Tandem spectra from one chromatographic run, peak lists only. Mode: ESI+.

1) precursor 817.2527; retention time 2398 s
184.055 = 293
198.915 = 264
513.401 = 62
535.404 = 90
599.539 = 1000
600.523 = 667
623.721 = 46
630.526 = 56
631.713 = 302
632.654 = 446
633.734 = 38
645.608 = 181
663.569 = 52
743.555 = 51
756.696 = 44
757.659 = 37
798.683 = 177
799.590 = 219

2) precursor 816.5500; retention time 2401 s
183.956 = 141
185.040 = 23
198.845 = 134
313.304 = 25
477.426 = 60
513.438 = 23
535.254 = 46
599.547 = 1000
629.661 = 55
630.613 = 78
631.597 = 915
639.506 = 24
645.626 = 65
663.636 = 32
743.514 = 38
758.607 = 22
798.765 = 79
799.625 = 43

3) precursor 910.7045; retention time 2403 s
282.955 = 330
648.637 = 187
649.664 = 177
650.612 = 1000
651.584 = 196
725.690 = 323
791.625 = 600
823.683 = 133
824.734 = 85
825.609 = 116
834.710 = 68
850.706 = 103
851.845 = 76
852.771 = 122
873.554 = 101
888.474 = 78
892.762 = 573
893.591 = 164

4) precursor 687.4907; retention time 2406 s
154.914 = 292
195.042 = 56
210.964 = 267
221.207 = 33
239.159 = 108
295.240 = 95
375.215 = 1000
376.207 = 27
393.249 = 976
394.298 = 30
430.134 = 36
431.186 = 136
432.105 = 62
449.284 = 355
551.502 = 910
552.460 = 100
589.603 = 25
669.388 = 51

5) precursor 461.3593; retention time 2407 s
93.954 = 27
100.112 = 43
109.986 = 30
137.132 = 43
149.022 = 1000
154.158 = 229
155.161 = 67
167.033 = 60
206.043 = 30
246.220 = 30
341.304 = 38
380.059 = 34
387.167 = 44
397.993 = 29
414.098 = 46
449.326 = 31

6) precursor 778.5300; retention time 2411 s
184.009 = 605
269.228 = 19
320.293 = 15
359.212 = 24
361.253 = 438
390.277 = 52
418.283 = 1000
419.263 = 17
420.344 = 23
492.275 = 50
505.188 = 15
538.301 = 71
583.563 = 69
606.619 = 15
637.523 = 81
743.042 = 41
760.593 = 633
761.646 = 17

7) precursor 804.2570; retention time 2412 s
184.000 = 881
281.028 = 449
355.060 = 402
371.030 = 549
429.129 = 789
445.056 = 376
503.119 = 1000
519.111 = 235
609.539 = 707
619.573 = 752
632.472 = 208
663.566 = 225
717.588 = 200
741.224 = 591
745.567 = 302
761.637 = 337
785.597 = 376
786.573 = 723

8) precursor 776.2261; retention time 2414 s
184.050 = 830
281.056 = 204
355.162 = 208
371.179 = 315
392.408 = 109
429.199 = 248
445.196 = 210
503.219 = 490
504.446 = 124
522.362 = 221
591.666 = 545
635.558 = 390
717.626 = 89
731.633 = 90
739.992 = 106
741.245 = 1000
757.796 = 402
758.782 = 660

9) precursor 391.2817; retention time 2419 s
113.083 = 349
148.940 = 983
166.976 = 201
233.121 = 16
251.107 = 11
261.148 = 172
279.080 = 1000
279.953 = 13
289.349 = 13
317.370 = 11
328.184 = 15
331.307 = 15
333.280 = 19
346.330 = 15
373.270 = 77

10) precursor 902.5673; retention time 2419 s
135.028 = 51
184.072 = 251
189.780 = 62
198.973 = 331
204.918 = 46
224.970 = 53
274.786 = 48
286.986 = 70
303.079 = 47
303.912 = 53
421.136 = 59
463.222 = 61
551.880 = 60
601.509 = 65
815.453 = 231
817.490 = 1000

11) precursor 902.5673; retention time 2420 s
287.007 = 210
456.476 = 52
469.404 = 47
470.341 = 114
599.672 = 45
601.616 = 60
603.706 = 105
642.675 = 96
647.465 = 57
703.696 = 44
791.662 = 52
815.654 = 209
816.674 = 116
817.541 = 1000
818.529 = 125
842.718 = 72
843.745 = 97
884.618 = 328

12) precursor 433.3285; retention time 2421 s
85.105 = 308
99.078 = 183
127.060 = 592
141.105 = 688
148.989 = 244
208.950 = 38
210.997 = 61
275.094 = 1000
289.258 = 916
293.214 = 253
307.159 = 296
313.312 = 38
320.943 = 422
322.915 = 283
370.226 = 57
388.400 = 40
415.343 = 238
416.407 = 44

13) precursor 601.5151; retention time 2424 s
135.077 = 66
149.030 = 60
161.095 = 47
163.116 = 71
175.008 = 63
177.132 = 58
245.166 = 60
247.176 = 102
263.161 = 301
265.209 = 404
301.251 = 53
313.226 = 77
314.242 = 47
319.228 = 450
321.233 = 116
527.577 = 130
545.566 = 64
601.511 = 1000

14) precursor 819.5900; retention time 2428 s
463.348 = 33
575.585 = 1000
576.446 = 25
601.586 = 131
602.626 = 786
634.663 = 57
647.649 = 67
774.036 = 11
774.680 = 28
801.731 = 12

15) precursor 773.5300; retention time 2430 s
184.093 = 1000
184.978 = 148
390.413 = 57
391.414 = 53
433.332 = 290
434.335 = 403
435.311 = 243
459.354 = 50
461.252 = 65
588.552 = 88
601.686 = 354
632.638 = 109
699.832 = 47
713.824 = 79
714.767 = 310
737.592 = 52
755.583 = 758
756.722 = 112

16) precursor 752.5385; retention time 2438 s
184.002 = 511
361.352 = 67
364.304 = 164
365.333 = 113
389.432 = 126
392.379 = 201
496.429 = 103
497.456 = 231
498.434 = 259
611.649 = 258
653.458 = 484
654.701 = 79
689.663 = 105
693.527 = 1000
694.583 = 104
707.584 = 71
734.513 = 308
735.599 = 132

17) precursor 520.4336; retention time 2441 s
123.088 = 84
155.163 = 175
169.075 = 158
362.206 = 41
390.402 = 73
403.463 = 47
415.172 = 61
421.284 = 55
432.456 = 43
446.441 = 47
447.434 = 64
457.345 = 150
462.321 = 64
475.331 = 1000
484.783 = 57
502.534 = 460
503.425 = 468
504.327 = 61

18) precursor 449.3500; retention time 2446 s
99.074 = 185
100.056 = 90
141.031 = 551
142.061 = 485
143.028 = 127
148.984 = 54
149.996 = 45
242.965 = 31
289.135 = 433
290.113 = 921
291.106 = 1000
307.142 = 36
308.157 = 122
309.121 = 159
313.314 = 42
393.177 = 37
431.277 = 85
433.122 = 32

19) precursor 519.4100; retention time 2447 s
151.143 = 91
280.981 = 167
329.179 = 90
341.335 = 74
383.334 = 92
431.053 = 83
443.352 = 96
459.564 = 223
460.763 = 116
461.428 = 156
473.503 = 88
474.349 = 792
475.322 = 113
483.730 = 115
500.536 = 128
501.535 = 1000
502.475 = 450
503.312 = 194

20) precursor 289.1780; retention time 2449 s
106.033 = 321
127.114 = 88
175.179 = 158
195.108 = 82
197.199 = 61
205.108 = 73
207.129 = 111
209.197 = 70
225.215 = 107
229.200 = 142
231.198 = 147
233.238 = 168
244.159 = 438
247.274 = 140
248.222 = 94
271.302 = 1000
272.178 = 273
275.763 = 92

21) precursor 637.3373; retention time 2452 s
281.180 = 29
311.160 = 51
315.135 = 18
319.113 = 22
337.219 = 42
353.207 = 57
355.256 = 14
367.217 = 133
375.133 = 427
376.030 = 16
385.281 = 38
417.222 = 36
431.210 = 1000
432.193 = 44
449.195 = 24
581.314 = 143
605.458 = 14
619.531 = 15

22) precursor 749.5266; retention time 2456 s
184.012 = 1000
185.054 = 204
339.358 = 82
364.347 = 87
365.303 = 49
390.309 = 62
391.389 = 65
497.607 = 48
564.660 = 76
606.431 = 55
608.668 = 70
623.687 = 152
651.694 = 72
689.370 = 49
690.713 = 75
691.580 = 49
713.681 = 74
731.622 = 657

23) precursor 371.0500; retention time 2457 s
128.976 = 98
147.038 = 90
194.998 = 297
237.139 = 31
241.208 = 95
252.999 = 26
259.226 = 313
269.064 = 45
294.982 = 130
311.000 = 115
313.097 = 26
325.255 = 49
326.322 = 40
328.382 = 24
329.005 = 1000
352.313 = 30
353.109 = 278
355.086 = 413

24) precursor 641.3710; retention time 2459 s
194.966 = 1000
341.379 = 68
353.438 = 75
354.397 = 37
433.417 = 70
456.437 = 82
469.435 = 46
517.556 = 201
560.576 = 61
565.550 = 41
577.722 = 66
578.606 = 67
581.506 = 37
583.428 = 67
596.614 = 67
622.771 = 63
623.569 = 195
624.537 = 56

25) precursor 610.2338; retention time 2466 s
104.107 = 43
149.044 = 183
167.055 = 37
184.072 = 173
185.076 = 26
221.083 = 296
237.078 = 76
239.093 = 111
266.997 = 45
281.050 = 149
285.008 = 296
299.059 = 193
344.973 = 57
355.068 = 1000
382.696 = 22
400.982 = 106
415.035 = 82
418.994 = 106

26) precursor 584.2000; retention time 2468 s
163.060 = 17
237.078 = 1000
238.078 = 331
239.074 = 579
311.096 = 55
312.097 = 25
313.094 = 59

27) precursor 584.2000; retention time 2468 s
237.021 = 165
238.002 = 72
238.991 = 114
311.073 = 18
313.068 = 22
371.062 = 14
372.070 = 15
373.057 = 52
387.085 = 11
533.994 = 55
535.139 = 1000
536.222 = 12

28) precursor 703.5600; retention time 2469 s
184.023 = 1000
185.018 = 283
186.049 = 133
685.629 = 176

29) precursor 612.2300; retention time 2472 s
203.223 = 82
237.128 = 73
269.306 = 183
281.173 = 152
283.125 = 86
287.290 = 70
307.317 = 200
355.059 = 811
356.105 = 438
357.082 = 1000
535.216 = 591
549.024 = 70
555.395 = 83
567.555 = 125
579.199 = 116
593.516 = 71
594.571 = 112
595.380 = 200

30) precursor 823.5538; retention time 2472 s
102.090 = 21
104.106 = 106
120.965 = 20
124.999 = 18
130.839 = 15
146.980 = 30
184.072 = 599
185.075 = 47
206.053 = 37
222.012 = 123
289.987 = 22
305.979 = 1000
311.238 = 27
341.304 = 66
538.460 = 35
640.482 = 18
646.452 = 90
705.527 = 17

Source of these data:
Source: Mus musculus
Acquired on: LTQ Orbitrap Velos
Sample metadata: material: lung; time: 7 days; method: lipidomics LC-MS/MS positive mode, LTQ Orbitrap Velos
Dataset: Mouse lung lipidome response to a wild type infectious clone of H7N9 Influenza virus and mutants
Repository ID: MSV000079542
